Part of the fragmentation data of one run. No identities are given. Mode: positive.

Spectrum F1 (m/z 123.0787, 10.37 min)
82.0526 (999), 123.0798 (54), 81.0447 (45)

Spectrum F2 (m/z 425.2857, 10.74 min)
425.2874 (999), 357.1458 (183), 343.1316 (154), 334.9107 (33)

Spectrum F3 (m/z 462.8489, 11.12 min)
90.9766 (999), 158.9640 (623), 122.9244 (109), 345.0863 (68), 207.9927 (61), 340.3458 (59), 94.9284 (56), 51.0822 (45), 54.0800 (41)

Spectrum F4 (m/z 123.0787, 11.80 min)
82.0525 (999), 123.0789 (52), 81.0447 (48)

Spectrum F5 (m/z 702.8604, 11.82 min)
226.9513 (999), 158.9641 (314), 90.9766 (163)

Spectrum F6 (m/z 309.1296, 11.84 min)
309.1304 (999), 90.9766 (377), 158.9641 (112), 169.0435 (17), 89.0599 (14)

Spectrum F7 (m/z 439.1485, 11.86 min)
371.1622 (999), 357.1468 (808), 98.9191 (300), 90.9763 (81), 267.8337 (56), 158.9636 (47), 133.0678 (44), 58.9926 (33), 75.0915 (32)

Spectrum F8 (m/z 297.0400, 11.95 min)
215.0110 (999), 113.0708 (774), 233.0215 (542), 171.0213 (491), 187.0162 (352), 228.0195 (302), 189.0318 (295), 256.0374 (151), 274.0244 (143), 212.0477 (100)

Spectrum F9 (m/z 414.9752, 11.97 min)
113.0709 (999), 187.0164 (685), 363.9653 (623), 215.0110 (523), 359.9337 (361), 233.0221 (279), 287.9483 (235), 90.9767 (187), 345.9545 (183), 205.0272 (103)

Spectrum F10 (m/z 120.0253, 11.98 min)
79.0212 (999), 74.0600 (95), 63.9979 (63), 56.0498 (36), 61.0109 (34)

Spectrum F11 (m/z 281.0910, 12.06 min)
217.0492 (999), 199.0386 (459), 84.9596 (201), 240.0650 (111), 235.0597 (99), 189.0543 (33)

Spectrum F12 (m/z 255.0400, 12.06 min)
170.0245 (999), 232.0247 (318), 214.0134 (290), 188.0350 (230), 186.0192 (110), 113.0710 (51), 211.0509 (50), 191.0118 (43), 255.0406 (33), 204.0297 (31)

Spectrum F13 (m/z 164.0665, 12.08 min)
100.0243 (999), 115.0866 (447), 82.0137 (424), 118.0348 (253), 149.0121 (203), 123.0401 (144), 131.0016 (138), 132.0493 (72), 141.0516 (54), 121.9577 (47)

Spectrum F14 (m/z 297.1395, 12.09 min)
201.0718 (999), 113.0709 (444), 228.0194 (308), 215.0110 (222), 232.9276 (186), 274.0248 (130), 250.9382 (127), 224.0876 (119), 233.0213 (114), 170.0246 (112)

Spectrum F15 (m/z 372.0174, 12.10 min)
234.0396 (999), 252.0501 (248), 201.0722 (147), 216.0286 (137), 257.0552 (122), 302.9979 (118), 235.0425 (96), 293.0117 (60), 189.0168 (59), 129.0549 (50)

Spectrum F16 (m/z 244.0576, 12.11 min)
178.9596 (999), 221.0423 (360), 114.9562 (303), 132.9668 (241), 88.9525 (219), 201.9754 (162), 203.0312 (128), 180.9551 (110), 196.9703 (104), 160.9492 (75)

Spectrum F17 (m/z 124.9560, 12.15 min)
81.0143 (999), 90.0196 (736), 60.9579 (375), 83.0604 (188), 72.0090 (151), 99.0247 (49), 56.0498 (43), 102.0219 (35), 97.0759 (30), 107.0602 (30)

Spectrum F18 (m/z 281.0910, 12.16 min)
217.0493 (999), 199.0387 (400), 84.9596 (175), 240.0652 (130), 235.0598 (96), 189.0544 (31), 102.9701 (31)

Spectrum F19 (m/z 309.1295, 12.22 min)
220.9059 (999), 309.1306 (690), 202.8955 (286), 221.9063 (244), 238.9165 (190), 243.9211 (167), 113.0709 (121), 137.0686 (106), 203.8968 (100), 263.9408 (41)

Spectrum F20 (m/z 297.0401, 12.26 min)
113.0709 (999), 215.0111 (713), 201.0719 (684), 228.0196 (521), 171.0214 (419), 233.0215 (380), 187.0163 (294), 274.0248 (244), 189.0321 (218), 214.9747 (199)

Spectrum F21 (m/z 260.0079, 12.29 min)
113.0709 (999), 177.0073 (291), 173.0229 (237), 149.0124 (195), 191.0122 (147), 114.0789 (134), 188.0241 (123), 195.0181 (73), 172.9530 (72), 155.9756 (59)

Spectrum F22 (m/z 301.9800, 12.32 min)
113.0709 (999), 230.9440 (544), 260.9545 (441), 188.9337 (319), 188.0246 (288), 114.0787 (161), 187.0165 (135), 260.0089 (107), 206.9440 (103), 204.9289 (103)

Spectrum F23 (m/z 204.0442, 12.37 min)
163.0179 (999), 121.9578 (520), 181.0286 (432), 145.0075 (316), 192.1160 (190), 151.0182 (93), 139.9680 (71), 144.0818 (55), 113.9636 (54), 133.0075 (48)

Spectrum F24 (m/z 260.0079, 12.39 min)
113.0709 (999), 114.0788 (215), 188.0240 (160), 177.0074 (97), 187.0161 (83), 149.0122 (78), 191.0114 (75), 173.0233 (69), 202.0034 (54), 172.9533 (50)

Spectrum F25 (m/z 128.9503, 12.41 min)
85.0068 (999), 86.0063 (820), 111.9683 (472), 94.0121 (302), 95.0114 (190), 88.0756 (187), 84.0148 (128), 122.0190 (104), 97.0157 (92), 93.0202 (81)

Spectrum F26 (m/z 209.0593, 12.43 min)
84.9596 (999), 209.0598 (450), 126.9719 (336), 135.0231 (334), 125.9862 (319), 117.9594 (281), 143.9967 (262), 173.0388 (171), 102.9702 (165), 140.9511 (145)

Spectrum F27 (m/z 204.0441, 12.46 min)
163.0180 (999), 181.0286 (466), 145.0075 (314), 121.9577 (279), 192.1159 (83), 151.0182 (77), 139.9681 (53), 186.0341 (46), 133.0075 (45), 204.0450 (35)

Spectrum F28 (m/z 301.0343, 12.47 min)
113.0709 (999), 187.0163 (376), 114.0788 (285), 188.0242 (284), 205.0268 (136), 260.0090 (136), 202.0036 (77), 208.0143 (61), 254.8866 (50), 220.0139 (49)

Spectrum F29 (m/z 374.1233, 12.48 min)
187.0164 (999), 113.0709 (660), 260.0089 (392), 253.8803 (307), 188.0241 (298), 205.0271 (287), 284.0920 (203), 114.0790 (180), 279.8967 (180), 248.0452 (150)

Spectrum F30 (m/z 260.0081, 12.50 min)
113.0709 (999), 114.0789 (227), 188.0240 (177), 177.0068 (134), 149.0123 (120), 187.0164 (86), 172.9525 (55), 191.0115 (55), 173.0009 (46), 173.0238 (46)

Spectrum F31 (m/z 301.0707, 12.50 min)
113.0709 (999), 187.0163 (425), 188.0241 (289), 114.0789 (276), 205.0271 (117), 260.0084 (114), 202.0033 (83), 208.0145 (63), 236.8775 (57), 170.9851 (54)

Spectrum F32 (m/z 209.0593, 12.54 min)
84.9597 (999), 209.0598 (792), 135.0231 (582), 173.0389 (309), 125.9862 (305), 143.9967 (263), 153.0338 (195), 117.9594 (180), 126.9719 (178), 102.9702 (137)

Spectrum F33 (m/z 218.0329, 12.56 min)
149.0121 (999), 176.9718 (770), 177.0068 (679), 153.9368 (492), 195.0719 (441), 131.0015 (368), 135.9263 (268), 167.0227 (248), 194.9823 (237), 128.9507 (192)

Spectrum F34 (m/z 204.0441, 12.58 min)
163.0179 (999), 181.0286 (439), 145.0075 (337), 121.9578 (232), 151.0182 (79), 133.0075 (46), 192.1162 (41), 186.0342 (40), 204.0446 (33), 139.9816 (33)

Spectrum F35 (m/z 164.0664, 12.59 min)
100.0242 (999), 118.0348 (326), 115.0865 (248), 82.0137 (220), 123.0401 (153), 149.0121 (127), 121.9577 (77), 141.0507 (55), 123.9547 (53), 105.0333 (50)

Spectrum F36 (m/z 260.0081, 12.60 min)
113.0709 (999), 188.0242 (216), 114.0789 (205), 177.0076 (146), 149.0122 (124), 187.0163 (121), 208.0147 (66), 173.0002 (64), 172.9524 (56), 173.0230 (55)

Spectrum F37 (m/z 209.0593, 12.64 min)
84.9596 (999), 209.0598 (737), 135.0231 (559), 173.0388 (343), 125.9862 (319), 143.9967 (282), 153.0337 (205), 123.0232 (159), 117.9595 (155), 102.9702 (142)

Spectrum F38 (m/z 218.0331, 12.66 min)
176.9719 (999), 149.0121 (968), 177.0068 (703), 131.0015 (350), 195.0718 (319), 194.9823 (299), 167.0227 (232), 153.9369 (216), 128.9507 (215), 195.0178 (150)

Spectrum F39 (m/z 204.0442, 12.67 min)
163.0179 (999), 181.0285 (437), 145.0075 (333), 121.9577 (211), 151.0181 (87), 111.9683 (57), 113.9637 (55), 139.9818 (51), 133.0077 (42), 192.1160 (41)

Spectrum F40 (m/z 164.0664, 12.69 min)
100.0243 (999), 118.0348 (329), 115.0866 (235), 82.0137 (194), 123.0402 (135), 149.0121 (119), 121.9578 (71), 141.0508 (66), 105.0335 (52), 131.0015 (45)

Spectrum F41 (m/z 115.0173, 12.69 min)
58.0654 (999), 87.0916 (620), 56.0498 (135), 71.0291 (31)

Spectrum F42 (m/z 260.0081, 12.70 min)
113.0709 (999), 114.0789 (275), 188.0242 (219), 177.0070 (115), 187.0162 (89), 149.0123 (74), 191.0116 (60), 173.0010 (51), 170.9855 (41), 196.9326 (39)

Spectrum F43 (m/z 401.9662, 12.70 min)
215.0111 (999), 233.0216 (521), 113.0710 (213), 171.0216 (212), 304.9516 (124), 187.0163 (117), 189.0322 (113), 256.0372 (96), 264.8728 (86), 282.8829 (44)

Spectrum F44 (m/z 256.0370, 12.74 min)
171.0215 (999), 113.0709 (636), 187.0164 (562), 215.0113 (549), 189.0321 (516), 233.0218 (286), 205.0271 (115), 212.0478 (58), 85.0760 (41), 173.0009 (35)

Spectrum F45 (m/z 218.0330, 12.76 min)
176.9720 (999), 149.0121 (979), 177.0068 (676), 131.0016 (352), 194.9825 (346), 128.9507 (229), 167.0227 (224), 195.0719 (188), 153.9368 (140), 195.0175 (138)

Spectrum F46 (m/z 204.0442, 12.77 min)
163.0180 (999), 181.0286 (452), 145.0075 (303), 121.9577 (190), 151.0182 (89), 113.9637 (89), 139.9820 (83), 111.9683 (74), 186.0339 (39), 133.0074 (35)

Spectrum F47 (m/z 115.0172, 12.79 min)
58.0654 (999), 87.0917 (635), 56.0498 (126), 71.0291 (34)

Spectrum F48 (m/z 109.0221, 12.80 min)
86.0064 (999), 87.0040 (754), 98.5118 (80), 82.3970 (60), 78.4078 (56), 58.6617 (53), 60.6032 (49)

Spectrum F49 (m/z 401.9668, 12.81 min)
215.0113 (999), 233.0218 (553), 171.0216 (211), 113.0709 (182), 187.0164 (156), 189.0322 (131), 264.8727 (95), 256.0374 (89), 304.9533 (55), 282.8826 (53)

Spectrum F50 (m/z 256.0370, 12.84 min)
171.0215 (999), 113.0709 (640), 215.0112 (540), 189.0321 (528), 187.0164 (517), 233.0218 (275), 205.0269 (125), 212.0479 (65), 85.0761 (47), 173.0007 (38)

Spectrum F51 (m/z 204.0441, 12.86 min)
163.0179 (999), 181.0286 (432), 145.0076 (352), 121.9576 (204), 139.9819 (135), 151.0182 (95), 113.9637 (82), 111.9684 (69), 133.0076 (47), 139.9679 (37)

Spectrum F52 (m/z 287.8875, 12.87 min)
222.9931 (999), 204.9826 (439), 223.9952 (134), 246.0090 (97), 205.9848 (47), 222.8981 (34)

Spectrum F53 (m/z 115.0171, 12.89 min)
58.0654 (999), 87.0917 (661), 56.0498 (125), 71.0291 (30)

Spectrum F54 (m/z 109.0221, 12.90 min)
87.0041 (999), 86.0063 (674), 96.0093 (223), 95.0115 (55), 77.9986 (42)

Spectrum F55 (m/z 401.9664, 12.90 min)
215.0112 (999), 233.0219 (478), 171.0216 (195), 113.0709 (193), 189.0323 (145), 187.0164 (141), 256.0387 (94), 304.9534 (83), 264.8725 (69), 282.8826 (66)

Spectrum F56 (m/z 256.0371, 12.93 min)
171.0215 (999), 113.0709 (707), 215.0112 (584), 187.0164 (582), 189.0320 (575), 233.0218 (305), 205.0269 (138), 212.0480 (65), 85.0761 (41), 256.0368 (30)

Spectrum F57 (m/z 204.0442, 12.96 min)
163.0179 (999), 181.0286 (450), 145.0075 (355), 139.9820 (215), 121.9577 (184), 151.0181 (81), 113.9636 (72), 133.0074 (46), 111.9682 (34), 186.0345 (33)

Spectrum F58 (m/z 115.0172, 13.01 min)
58.0654 (999), 87.0916 (653), 56.0498 (137), 71.0291 (33)

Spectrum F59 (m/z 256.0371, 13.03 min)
171.0215 (999), 113.0709 (770), 187.0164 (627), 215.0112 (612), 189.0320 (598), 233.0217 (336), 205.0269 (171), 212.0477 (84), 173.0006 (43), 85.0760 (41)

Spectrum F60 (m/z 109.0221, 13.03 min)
87.0041 (999), 86.0062 (433), 96.0093 (191), 95.0115 (92)

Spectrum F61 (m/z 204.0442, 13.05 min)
163.0179 (999), 181.0286 (457), 145.0076 (333), 139.9821 (258), 121.9578 (161), 151.0182 (88), 133.0076 (47), 186.0339 (35), 113.9636 (34)

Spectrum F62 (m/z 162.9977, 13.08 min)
139.9820 (999), 121.9578 (882), 105.0335 (376), 116.9662 (182), 145.0076 (159), 139.9686 (126), 80.9451 (93), 140.0297 (88), 151.0182 (81), 97.0077 (81)

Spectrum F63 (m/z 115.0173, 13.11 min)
58.0654 (999), 87.0916 (654), 56.0498 (137), 71.0291 (30)

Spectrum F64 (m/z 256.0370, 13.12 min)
171.0215 (999), 113.0709 (876), 187.0164 (672), 215.0113 (617), 189.0320 (598), 233.0219 (362), 205.0269 (204), 212.0482 (98), 256.0382 (44), 85.0759 (42)

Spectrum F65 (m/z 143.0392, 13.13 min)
120.0236 (999), 79.0178 (628), 88.0231 (540), 97.0076 (111), 70.0125 (70), 56.9651 (62), 102.0130 (60), 118.9674 (51), 78.9970 (47), 97.0284 (45)

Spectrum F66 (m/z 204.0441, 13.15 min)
163.0179 (999), 181.0285 (457), 145.0075 (358), 139.9820 (268), 121.9578 (147), 151.0181 (81), 133.0074 (43), 162.0310 (34), 186.0340 (32)

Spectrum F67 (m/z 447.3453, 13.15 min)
321.9538 (999), 304.9517 (550), 307.9390 (239), 350.8151 (125), 349.9499 (110), 347.9708 (108), 366.8494 (102), 322.9582 (102), 315.9446 (86), 118.8407 (70)

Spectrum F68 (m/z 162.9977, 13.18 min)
139.9820 (999), 121.9578 (748), 105.0335 (312), 116.9661 (190), 145.0075 (187), 151.0182 (91), 80.9450 (85), 140.0300 (67), 80.9313 (61), 97.0076 (59)

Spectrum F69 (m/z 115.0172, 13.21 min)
58.0654 (999), 87.0917 (683), 56.0498 (137), 71.0292 (32)

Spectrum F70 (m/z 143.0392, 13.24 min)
120.0235 (999), 79.0178 (501), 88.0231 (454), 97.0076 (115), 102.0130 (64), 70.0126 (62), 56.9651 (52), 118.9674 (49), 78.9970 (45), 97.0284 (45)

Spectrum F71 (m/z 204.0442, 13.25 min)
163.0179 (999), 181.0286 (487), 145.0076 (370), 139.9820 (282), 121.9578 (142), 151.0181 (75), 133.0076 (42), 186.0342 (31)

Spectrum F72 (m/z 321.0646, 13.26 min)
229.0181 (999), 274.8525 (749), 256.8416 (489), 246.9794 (432), 224.9270 (250), 199.0077 (234), 246.8562 (138), 219.8771 (128), 280.9541 (127), 250.9432 (125)

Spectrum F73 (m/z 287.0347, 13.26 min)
222.9929 (999), 204.9826 (414), 164.9846 (195), 246.0094 (95), 222.8985 (69), 244.9494 (56)

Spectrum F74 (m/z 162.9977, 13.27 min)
139.9821 (999), 121.9578 (711), 105.0335 (293), 116.9661 (188), 145.0077 (177), 80.9450 (86), 151.0181 (84), 140.0299 (57), 97.0076 (52), 138.9858 (51)

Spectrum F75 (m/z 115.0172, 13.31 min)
58.0654 (999), 87.0917 (665), 56.0498 (131), 71.0291 (34)

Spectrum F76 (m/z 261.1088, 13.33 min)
196.9321 (999), 149.0121 (449), 261.1093 (412), 223.0483 (387), 113.0709 (375), 220.9065 (358), 155.9746 (346), 219.9480 (298), 238.9163 (277), 178.9462 (155)

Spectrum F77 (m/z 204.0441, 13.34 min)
163.0178 (999), 181.0286 (458), 145.0075 (312), 139.9820 (270), 121.9578 (133), 151.0181 (80), 133.0076 (41), 186.0345 (35), 162.0310 (31)

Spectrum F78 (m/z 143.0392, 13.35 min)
120.0235 (999), 79.0178 (319), 88.0231 (293), 97.0075 (97), 102.0129 (64), 78.9969 (49), 118.9676 (44), 56.9650 (38), 143.0400 (37), 70.0126 (33)

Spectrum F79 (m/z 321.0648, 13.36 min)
229.0182 (999), 274.8520 (489), 246.9793 (416), 228.9690 (300), 256.8405 (274), 199.0080 (190), 224.9269 (186), 211.0082 (174), 219.8766 (142), 250.9412 (78)

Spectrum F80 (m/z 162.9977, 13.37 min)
139.9820 (999), 121.9578 (719), 105.0335 (333), 116.9661 (191), 145.0075 (160), 80.9451 (87), 151.0180 (83), 80.9314 (57), 97.0075 (53), 140.0296 (48)

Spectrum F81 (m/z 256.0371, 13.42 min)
171.0215 (999), 113.0709 (875), 187.0164 (614), 215.0112 (611), 189.0322 (551), 233.0217 (392), 205.0269 (171), 212.0478 (91), 173.9101 (80), 135.0234 (64)

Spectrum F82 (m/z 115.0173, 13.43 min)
58.0654 (999), 87.0917 (674), 56.0498 (141), 71.0292 (31)

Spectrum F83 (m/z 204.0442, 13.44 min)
163.0178 (999), 181.0286 (455), 145.0075 (316), 139.9821 (237), 121.9578 (105), 151.0181 (84), 133.0076 (49), 162.0305 (40)

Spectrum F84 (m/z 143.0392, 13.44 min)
120.0236 (999), 79.0178 (226), 88.0231 (210), 97.0076 (111), 102.0130 (61), 78.9970 (48), 118.9677 (43), 143.0402 (30)

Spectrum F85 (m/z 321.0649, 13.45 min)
229.0187 (999), 246.9790 (416), 228.9690 (260), 274.8524 (217), 199.0082 (165), 224.9269 (150), 211.0081 (120), 256.8404 (70), 280.9524 (54), 113.9636 (41)

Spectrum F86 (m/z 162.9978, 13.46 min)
139.9820 (999), 121.9578 (736), 105.0335 (310), 116.9661 (199), 145.0076 (193), 151.0183 (96), 80.9450 (79), 97.0076 (73), 133.0074 (58), 80.9313 (55)

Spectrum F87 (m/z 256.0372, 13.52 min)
113.0709 (999), 171.0214 (989), 187.0161 (748), 215.0113 (667), 189.0318 (624), 233.0223 (335), 205.0267 (198), 214.9903 (155), 212.0477 (71), 173.9100 (66)

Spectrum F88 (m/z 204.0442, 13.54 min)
163.0179 (999), 181.0286 (440), 145.0076 (352), 139.9820 (190), 121.9578 (92), 151.0182 (82), 133.0076 (45), 162.0305 (33)

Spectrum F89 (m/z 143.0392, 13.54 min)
120.0236 (999), 79.0178 (147), 88.0231 (136), 97.0076 (116), 102.0129 (66), 78.9970 (50), 118.9676 (43)

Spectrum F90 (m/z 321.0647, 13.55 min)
229.0184 (999), 246.9792 (489), 228.9682 (314), 211.0077 (159), 274.8517 (140), 199.0078 (118), 224.9271 (102), 149.0119 (50), 256.8416 (49), 172.9917 (40)

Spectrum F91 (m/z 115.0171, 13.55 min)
58.0654 (999), 87.0916 (678), 56.0498 (141), 71.0290 (47)

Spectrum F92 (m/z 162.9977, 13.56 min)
139.9820 (999), 121.9578 (889), 105.0335 (402), 145.0075 (245), 116.9662 (190), 139.9686 (138), 151.0181 (123), 97.0075 (88), 80.9449 (81), 133.0076 (65)

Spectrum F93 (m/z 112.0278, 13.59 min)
84.0150 (999), 93.0202 (859), 56.9651 (211), 98.0072 (195), 88.0042 (187), 97.0097 (175), 70.9419 (170), 75.0098 (134), 70.9579 (106), 89.0019 (105)

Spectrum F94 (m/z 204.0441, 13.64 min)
163.0178 (999), 181.0285 (468), 145.0075 (378), 139.9820 (145), 121.9577 (89), 151.0180 (88), 133.0073 (43), 162.0304 (42)

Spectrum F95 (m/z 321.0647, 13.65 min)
229.0182 (999), 246.9794 (711), 228.9687 (477), 199.0081 (188), 211.0079 (173), 274.8530 (129), 149.0120 (58), 256.8405 (51), 224.9267 (45), 247.0292 (44)

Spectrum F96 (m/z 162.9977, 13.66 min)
121.9577 (999), 139.9815 (958), 105.0335 (491), 145.0075 (335), 116.9660 (183), 139.9680 (162), 151.0180 (156), 97.0075 (110), 133.0076 (87), 135.0316 (80)

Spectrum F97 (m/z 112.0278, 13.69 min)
84.0150 (999), 93.0203 (906), 56.9651 (232), 75.0097 (214), 70.9419 (166), 97.0095 (141), 88.0042 (123), 89.0020 (115), 70.9580 (69), 90.0151 (64)

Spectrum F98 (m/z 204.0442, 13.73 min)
163.0178 (999), 181.0285 (446), 145.0075 (306), 139.9821 (120), 151.0180 (95), 121.9577 (80), 162.0308 (42), 133.0076 (42)

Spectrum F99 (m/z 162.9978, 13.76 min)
121.9578 (999), 139.9816 (733), 105.0335 (488), 145.0075 (348), 151.0181 (171), 139.9682 (157), 116.9662 (124), 97.0076 (117), 133.0074 (92), 80.9313 (85)

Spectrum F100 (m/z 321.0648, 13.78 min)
229.0184 (999), 246.9791 (691), 228.9684 (452), 199.0080 (159), 211.0087 (151), 149.0125 (76), 274.8501 (45), 224.9266 (34), 154.9824 (32), 228.0224 (31)

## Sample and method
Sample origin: Gorilla gorilla
Acquired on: Q Exactive
Extract: 50% methanol
Material: feces
Method: LC-MS/MS, Q Exactive, DDA
Study: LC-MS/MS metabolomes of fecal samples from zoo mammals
